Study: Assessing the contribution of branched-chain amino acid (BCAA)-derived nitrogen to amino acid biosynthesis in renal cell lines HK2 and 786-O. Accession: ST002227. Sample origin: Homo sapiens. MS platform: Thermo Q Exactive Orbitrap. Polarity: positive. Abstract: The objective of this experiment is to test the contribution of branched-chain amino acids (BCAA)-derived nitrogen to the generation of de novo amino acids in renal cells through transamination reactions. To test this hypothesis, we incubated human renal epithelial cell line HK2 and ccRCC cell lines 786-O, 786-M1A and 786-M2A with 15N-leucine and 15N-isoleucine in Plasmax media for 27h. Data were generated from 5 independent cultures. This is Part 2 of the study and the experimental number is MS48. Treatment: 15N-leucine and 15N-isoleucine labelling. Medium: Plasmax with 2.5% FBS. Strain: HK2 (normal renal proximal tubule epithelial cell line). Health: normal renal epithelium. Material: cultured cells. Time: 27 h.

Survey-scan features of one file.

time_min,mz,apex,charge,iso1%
14.75,392.286,1.2e5,-,-
14.77,617.820,1.4e5,-,-
14.77,715.636,1.3e5,-,-
14.77,740.442,1.2e5,-,-
14.77,198.112,1.2e5,-,-
14.80,275.207,1.6e5,-,-
14.80,254.993,1.5e5,-,-
14.80,100.039,1.2e5,-,-
14.80,180.101,1.1e5,-,-
14.82,216.631,3.6e5,-,-
14.82,139.050,1.6e5,-,-
14.84,170.117,1.8e5,-,-
14.86,188.175,3.1e5,-,-
14.88,164.929,3.5e5,-,-
14.88,238.897,1.9e5,-,-
14.88,326.850,9.4e4,-,-
14.91,176.989,1.2e5,-,-
14.93,158.173,1.6e5,-,-
14.93,139.050,1.4e5,-,-
14.97,706.649,1.4e5,-,-
15.01,157.169,1.2e6,-,-
15.01,428.035,1.6e5,-,-
15.01,239.931,1.6e5,-,-
15.01,199.179,1.0e5,-,-
15.06,261.191,1.4e5,-,-
15.06,257.148,1.2e5,-,-
15.06,487.212,1.0e5,-,-
15.08,280.163,1.3e5,-,-
15.10,617.820,1.1e5,-,-
15.14,706.507,1.8e5,-,-
15.14,131.118,1.0e5,-,-
15.17,276.195,8.8e5,-,-
15.17,711.073,1.9e5,-,-
15.19,260.879,1.6e5,-,-
15.19,621.940,1.1e5,-,-
15.19,115.075,1.1e5,-,-
15.21,128.070,4.7e5,-,-
15.21,84.080,4.2e5,-,-
15.23,358.199,5.9e5,1,13
15.23,169.094,4.1e5,-,-
15.23,129.102,2.9e5,-,-
15.23,618.444,2.1e5,-,-
15.23,706.221,1.5e5,-,-
15.23,156.101,1.3e5,-,-
15.23,619.195,1.0e5,-,-
15.25,212.105,1.9e5,-,-
15.25,154.086,1.0e5,-,-
15.27,619.069,1.6e5,-,-
15.27,155.106,1.5e5,-,-
15.30,99.091,1.1e5,-,-
15.30,715.804,9.8e4,-,-
15.34,165.067,1.0e5,-,-
15.36,98.984,9.0e5,-,-
15.40,279.158,5.5e5,-,-
15.40,166.064,1.5e5,-,-
15.40,523.996,1.4e5,-,-
15.47,618.568,2.3e5,-,-
15.47,139.050,1.5e5,-,-
15.47,129.065,1.0e5,-,-
15.47,622.190,9.8e4,-,-
15.49,203.222,2.6e5,-,-
15.55,139.050,1.1e5,-,-
15.58,136.105,1.2e5,-,-
15.62,176.116,1.2e5,-,-
15.64,706.934,1.6e5,-,-
15.64,618.944,1.6e5,-,-
15.64,707.362,1.0e5,-,-
15.64,354.284,9.3e4,-,-
15.66,617.821,1.4e5,-,-
15.68,252.162,3.7e5,2,26
15.68,181.028,1.3e5,-,-
15.77,320.242,2.7e5,-,-
15.77,158.165,1.5e5,-,-
15.77,621.940,1.5e5,-,-
15.79,332.004,4.2e5,-,-
15.79,112.112,3.3e5,-,-
15.79,212.062,1.0e5,-,-
15.81,189.134,9.4e5,1,8
15.81,618.319,1.8e5,-,-
15.81,212.985,1.2e5,-,-
15.84,147.162,4.3e5,-,-
15.84,621.316,1.1e5,-,-
15.84,145.097,1.1e5,-,-
15.86,164.066,7.5e5,-,-
15.86,193.133,1.1e5,-,-
15.88,251.175,1.9e5,-,-
15.88,164.136,1.7e5,-,-
15.88,621.816,1.5e5,-,-
15.90,346.030,4.2e5,1,13
15.90,234.133,3.2e5,-,-
15.90,707.078,1.3e5,-,-
15.90,210.169,1.0e5,-,-
15.90,143.106,1.0e5,-,-
15.90,130.966,9.8e4,-,-
15.92,220.177,1.1e5,-,-
15.92,247.226,1.0e5,-,-
15.97,123.040,7.1e5,-,-
15.97,190.049,1.6e5,-,-
16.01,128.107,1.1e5,-,-
16.03,180.044,9.8e5,-,-
16.05,158.081,1.5e5,-,-
16.09,90.104,2.3e5,-,-
16.09,172.133,1.2e5,-,-
16.09,168.123,1.0e5,-,-
16.12,144.101,1.3e5,-,-
16.14,85.051,1.2e5,-,-
16.14,706.366,9.5e4,-,-
16.16,707.078,1.1e5,-,-
16.18,621.940,1.3e5,-,-
16.24,219.189,2.8e5,-,-
16.24,172.096,2.4e5,-,-
16.31,160.180,2.4e5,-,-
16.31,621.191,1.0e5,-,-
16.33,617.820,1.4e5,2,94
16.33,121.966,1.2e5,-,-
16.35,330.007,1.1e6,-,-
16.35,88.075,1.0e6,-,-
16.35,332.998,4.0e5,-,-
16.35,140.021,1.9e5,-,-
16.35,117.091,1.6e5,-,-
16.35,618.196,1.2e5,-,-
16.35,143.010,1.0e5,-,-
16.35,183.101,1.0e5,-,-
16.35,709.644,9.4e4,-,-
16.40,215.163,1.3e5,-,-
16.42,159.065,1.8e5,-,-
16.42,236.896,9.7e4,-,-
16.44,89.059,1.6e5,-,-
16.44,177.112,1.1e5,-,-
16.48,166.143,1.0e5,-,-
16.50,202.180,2.2e5,-,-
16.52,174.992,2.7e5,-,-
16.52,134.081,1.0e5,-,-
16.52,621.692,9.5e4,-,-
16.57,98.984,9.2e5,-,-
16.57,191.127,1.0e5,-,-
16.59,166.046,1.2e5,-,-
16.61,252.996,7.7e5,-,-
16.63,288.224,7.3e5,-,-
16.63,710.217,1.9e5,-,-
16.63,129.127,1.4e5,-,-
16.67,707.077,1.2e5,-,-
16.67,116.002,1.2e5,-,-
16.67,621.815,9.6e4,-,-
16.70,157.028,2.7e5,-,-
16.70,242.157,1.4e5,-,-
16.72,328.010,1.3e6,-,-
16.72,149.023,8.2e5,-,-
16.72,236.112,3.8e5,-,-
16.72,223.096,2.0e5,-,-
16.72,212.103,1.6e5,-,-
16.72,212.105,1.5e5,-,-
16.72,141.091,1.5e5,-,-
16.76,109.101,1.3e5,-,-
16.76,151.111,1.2e5,-,-
16.76,160.096,9.6e4,-,-
16.78,167.106,1.1e5,-,-
16.78,215.023,1.1e5,-,-
16.78,277.094,9.6e4,-,-
16.80,212.086,1.2e5,-,-
16.80,621.566,1.1e5,-,-
16.85,173.092,9.4e4,-,-
16.87,177.054,3.1e5,-,-
16.87,236.148,1.1e5,-,-
16.89,125.038,1.3e5,-,-
16.89,127.111,1.1e5,-,-
16.91,348.027,1.6e5,-,-
16.91,137.079,9.7e4,-,-
16.93,372.065,1.9e5,-,-
16.93,227.102,1.6e5,-,-
16.93,706.935,9.4e4,-,-
16.95,132.076,2.2e5,-,-
16.95,140.997,1.8e5,-,-
16.95,332.278,1.7e5,-,-
16.95,162.112,1.0e5,-,-
16.98,98.984,8.7e5,-,-
17.00,344.033,4.4e5,-,-
17.00,223.050,1.3e5,-,-
17.00,119.039,9.4e4,-,-
17.02,182.023,5.4e5,-,-
17.06,325.176,1.1e5,-,-
17.06,124.096,1.0e5,-,-
17.08,306.253,2.0e5,-,-
17.10,618.071,1.3e5,-,-
17.12,112.120,2.1e5,-,-
17.15,250.999,1.2e6,-,-
17.15,374.062,1.5e5,-,-
17.15,202.068,9.4e4,-,-
17.19,143.039,3.4e5,-,-
17.19,710.502,1.8e5,-,-
17.21,250.050,1.1e6,1,7
17.21,310.234,2.4e5,-,-
17.21,232.040,1.7e5,-,-
17.23,88.112,3.4e5,-,-
17.25,316.187,2.2e5,-,-
17.25,179.010,1.1e5,-,-
17.27,228.006,1.1e5,-,-
17.30,136.075,1.0e6,-,-
17.30,129.138,9.8e5,-,-
17.30,137.983,6.3e5,-,-
17.30,96.957,3.9e5,-,-
17.30,462.145,1.8e5,-,-
17.32,136.949,6.9e5,-,-
17.32,256.058,5.3e5,-,-
17.32,166.974,5.0e5,-,-
17.32,142.948,4.7e5,-,-
17.32,140.971,3.0e5,-,-
17.32,208.001,1.4e5,-,-
17.32,177.976,1.4e5,-,-
17.32,201.109,1.3e5,-,-
17.32,120.972,1.3e5,-,-
17.32,275.103,1.1e5,-,-
17.32,183.974,1.0e5,-,-
17.32,362.022,9.4e4,-,-
17.34,162.928,7.9e5,-,-
17.34,215.125,7.5e5,1,12
17.34,203.955,5.9e5,-,-
17.34,152.948,3.1e5,-,-
17.34,239.088,3.0e5,-,-
17.34,252.024,2.7e5,-,-
17.34,173.078,2.6e5,-,-
17.34,296.050,2.5e5,-,-
17.34,253.058,2.4e5,-,-
17.34,204.922,2.0e5,-,-
17.34,206.942,1.5e5,-,-
17.34,257.135,1.5e5,-,-
17.34,301.140,1.0e5,-,-
17.34,286.927,9.9e4,-,-
17.36,164.929,7.5e5,-,-
17.36,348.989,6.0e5,-,-
17.36,226.904,4.2e5,-,-
17.36,350.229,3.5e5,-,-
17.36,180.963,2.6e5,-,-
17.36,292.907,2.2e5,-,-
17.36,352.983,2.0e5,-,-
17.36,154.946,1.7e5,-,-
17.36,243.119,1.6e5,-,-
17.36,348.877,1.6e5,-,-
17.36,352.874,1.5e5,-,-
17.38,102.974,3.9e5,-,-
17.38,128.933,3.2e5,-,-
17.38,418.845,1.4e5,-,-
17.40,128.937,1.2e6,-,-
17.40,242.913,4.5e5,-,-
17.40,226.936,2.8e5,-,-
17.40,334.864,1.9e5,-,-
17.40,312.906,1.8e5,-,-
17.42,128.913,9.2e5,-,-
17.42,350.986,5.8e5,-,-
17.42,186.943,4.3e5,-,-
17.42,273.166,3.4e5,-,-
17.42,519.837,2.1e5,-,-
17.42,644.338,1.9e5,-,-
17.44,128.959,1.2e6,-,-
17.44,308.885,1.0e6,-,-
17.44,128.993,9.6e5,-,-
17.44,374.856,8.2e5,-,-
17.44,266.896,4.5e5,-,-
17.44,186.911,4.4e5,-,-
17.44,128.971,3.4e5,-,-
17.44,572.849,3.2e5,-,-
17.44,615.812,2.6e5,-,-
17.44,234.933,2.6e5,-,-
17.44,422.884,2.1e5,-,-
17.44,594.831,2.0e5,-,-
17.44,593.806,2.0e5,-,-
17.44,213.109,1.9e5,-,-
17.46,106.971,1.3e6,-,-
17.46,128.943,6.8e5,-,-
17.46,128.935,6.0e5,-,-
17.46,559.854,4.8e5,-,-
17.46,302.904,4.5e5,-,-
17.46,168.938,4.3e5,-,-
17.46,292.920,4.3e5,-,-
17.46,550.836,3.9e5,-,-
17.46,546.792,3.9e5,-,-
17.46,594.801,1.3e5,-,-
17.46,357.907,1.3e5,-,-
17.46,528.853,1.1e5,-,-
17.48,643.836,1.1e6,-,-
17.48,157.083,1.1e6,-,-
17.48,185.114,1.0e6,-,-
17.48,665.818,9.2e5,-,-
17.48,727.818,9.2e5,-,-
17.48,171.098,6.5e5,-,-
17.48,623.827,6.3e5,-,-
17.48,663.845,4.8e5,-,-
17.48,590.854,4.6e5,-,-
17.48,749.799,3.6e5,-,-
17.48,747.827,3.2e5,-,-
17.48,480.820,3.2e5,-,-
17.48,236.932,3.1e5,-,-
17.48,251.943,2.8e5,-,-
17.48,211.951,2.7e5,-,-
17.48,488.840,2.7e5,-,-
17.48,686.328,2.7e5,-,-
17.48,666.318,2.5e5,-,-
17.48,728.321,1.3e5,-,-
17.51,169.979,1.2e6,-,-
17.51,674.836,1.1e6,-,-
17.51,685.827,9.2e5,-,-
17.51,581.836,8.0e5,-,-
17.51,601.845,7.3e5,-,-
17.51,612.836,6.7e5,-,-
17.51,707.808,5.6e5,-,-
17.51,317.915,5.5e5,-,-
17.51,414.848,5.1e5,-,-
17.51,705.835,4.9e5,-,-
17.51,603.818,4.5e5,-,-
17.51,497.854,3.2e5,-,-
17.51,717.328,3.2e5,-,-
17.51,248.930,3.2e5,-,-
17.51,621.854,2.8e5,-,-
17.51,127.969,2.5e5,-,-
17.51,342.896,2.0e5,-,-
17.51,504.848,1.4e5,-,-
17.51,84.963,1.0e5,-,-
17.53,102.974,9.8e5,-,-
17.53,698.763,9.3e5,-,-
17.53,696.818,8.5e5,-,-
17.53,209.972,8.5e5,-,-
17.53,742.754,8.2e5,-,-
17.53,634.819,5.5e5,-,-
17.53,227.124,4.8e5,-,-
17.53,541.818,4.6e5,-,-
17.53,656.799,3.8e5,-,-
17.53,142.966,3.7e5,-,-
17.53,718.800,3.7e5,-,-
17.53,667.791,3.4e5,-,-
17.53,408.868,3.3e5,-,-
17.53,687.800,3.2e5,-,-
17.53,104.008,3.2e5,-,-
17.53,645.809,2.9e5,-,-
17.53,213.145,2.9e5,-,-
17.53,675.338,2.7e5,-,-
17.53,454.841,2.1e5,-,-
17.53,423.879,1.1e5,-,-
17.53,79.647,1.0e5,-,-
17.55,128.946,1.1e6,-,-
17.55,128.945,9.0e5,-,-
17.55,128.962,8.2e5,-,-
17.55,105.042,6.7e5,-,-
17.55,274.897,6.5e5,-,-
17.55,186.956,4.9e5,-,-
17.55,488.868,4.2e5,-,-
17.55,442.874,4.0e5,-,-
17.55,561.827,2.9e5,-,-
17.55,583.809,2.8e5,-,-
17.55,349.195,2.8e5,-,-
17.55,147.998,1.6e5,-,-
17.55,210.942,1.1e5,-,-
17.57,426.867,4.8e5,-,-
17.57,487.840,4.7e5,-,-
17.57,620.822,3.1e5,-,-
17.57,316.920,2.7e5,-,-
17.57,586.783,2.6e5,-,-
17.57,640.832,2.4e5,-,-
17.57,199.094,2.4e5,-,-
17.57,254.931,2.0e5,-,-
17.57,616.813,1.2e5,-,-
17.59,128.992,9.0e5,-,-
17.59,128.971,5.5e5,-,-
17.59,693.814,5.4e5,-,-
17.59,234.954,4.2e5,-,-
17.59,250.948,3.7e5,-,-
17.59,656.831,3.4e5,-,-
17.59,274.956,2.8e5,-,-
17.59,715.794,2.8e5,-,-
17.59,168.968,2.4e5,-,-
17.59,690.807,1.1e5,-,-
17.61,736.745,4.8e5,-,-
17.61,651.822,3.7e5,-,-
17.61,662.813,3.3e5,-,-
17.61,735.805,3.2e5,-,-
17.61,682.823,3.0e5,-,-
17.61,673.804,2.7e5,-,-
17.61,213.939,2.1e5,-,-
17.61,229.140,2.0e5,-,-
17.61,724.815,1.9e5,-,-
17.61,631.814,1.8e5,-,-
17.61,484.894,1.7e5,-,-
17.63,732.800,1.2e6,1,16
17.63,630.783,1.1e6,-,-
17.63,626.837,9.6e5,-,-
17.63,546.802,9.1e5,-,-
17.63,674.746,6.5e5,-,-
17.63,608.774,5.8e5,-,-
17.63,609.832,2.1e5,-,-
17.63,659.809,2.0e5,-,-
17.63,570.781,9.7e4,-,-
17.65,608.800,1.2e6,-,-
17.65,330.875,1.2e6,-,-
17.65,436.839,9.1e5,-,-
17.65,692.782,7.9e5,-,-
17.65,652.764,7.1e5,-,-
17.65,374.866,6.9e5,-,-
17.65,714.765,6.2e5,-,-
17.65,144.932,4.9e5,-,-
17.65,701.800,2.7e5,-,-
17.65,690.720,2.5e5,-,-
